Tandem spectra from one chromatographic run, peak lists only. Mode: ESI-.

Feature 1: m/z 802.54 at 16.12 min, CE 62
```
168.04, 270
224.05, 79
224.07, 127
255.23, 571
256.23, 100
279.23, 999
280.23, 283
281.24, 485
282.24, 51
303.22, 59
```

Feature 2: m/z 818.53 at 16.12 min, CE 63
```
168.04, 863
224.06, 79
255.23, 254
256.23, 52
279.22, 999
280.23, 164
281.24, 173
283.25, 295
284.26, 56
303.23, 48
305.24, 203
306.24, 53
```

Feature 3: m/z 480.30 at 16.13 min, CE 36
```
168.04, 46
224.07, 129
255.22, 999
256.22, 152
283.25, 56
290.94, 42
290.98, 49
296.97, 70
316.98, 58
440.97, 51
```

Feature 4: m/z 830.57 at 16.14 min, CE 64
```
168.04, 867
224.06, 65
240.99, 53
255.22, 44
256.22, 44
270.25, 49
279.22, 999
280.23, 187
281.24, 195
282.23, 47
283.26, 517
284.26, 135
303.22, 69
305.24, 66
307.22, 51
307.25, 50
```

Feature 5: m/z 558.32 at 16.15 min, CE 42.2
```
152.99, 40
168.04, 48
224.06, 115
281.24, 72
283.26, 999
284.26, 207
290.98, 44
```

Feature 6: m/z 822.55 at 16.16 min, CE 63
```
168.04, 999
169.03, 100
169.04, 77
224.07, 44
255.22, 221
279.22, 758
280.23, 278
281.24, 643
282.21, 85
282.24, 135
283.23, 82
283.26, 593
284.26, 146
285.27, 68
303.21, 79
303.23, 97
308.23, 58
309.27, 48
475.97, 45
```

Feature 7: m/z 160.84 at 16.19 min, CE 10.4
```
101.83, 163
114.98, 92
117.97, 160
118.01, 121
118.98, 100
125.85, 135
127.87, 147
134.99, 91
142.98, 146
144.99, 78
160.84, 999
```

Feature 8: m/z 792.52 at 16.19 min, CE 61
```
168.04, 326
224.06, 51
255.23, 622
256.23, 116
279.23, 999
280.23, 246
281.19, 52
281.24, 308
282.25, 58
```

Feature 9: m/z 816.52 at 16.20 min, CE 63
```
168.04, 585
205.19, 43
224.06, 147
255.23, 986
256.23, 149
259.23, 82
279.22, 999
280.23, 64
281.24, 259
283.26, 201
303.22, 354
304.23, 87
305.24, 481
306.25, 151
```

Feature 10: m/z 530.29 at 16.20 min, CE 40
```
152.99, 42
224.06, 111
255.23, 999
256.23, 148
```

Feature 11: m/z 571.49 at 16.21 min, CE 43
```
151.09, 628
154.99, 635
162.97, 902
182.98, 745
192.97, 604
204.98, 795
214.95, 894
216.99, 939
228.99, 935
234.97, 666
240.98, 603
257.99, 615
266.94, 779
297.27, 888
309.01, 645
316.98, 818
326.93, 736
346.99, 999
352.98, 622
366.98, 718
370.96, 937
376.97, 872
395.98, 629
408.96, 578
428.97, 590
474.98, 825
512.96, 575
531.95, 649
```

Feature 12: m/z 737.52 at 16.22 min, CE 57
```
168.04, 999
169.04, 51
687.53, 44
```

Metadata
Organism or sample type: Homo sapiens
Acquired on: Agilent 6550 QTOF
Method: RPLC negative mode
Material: follicular fluid
Sample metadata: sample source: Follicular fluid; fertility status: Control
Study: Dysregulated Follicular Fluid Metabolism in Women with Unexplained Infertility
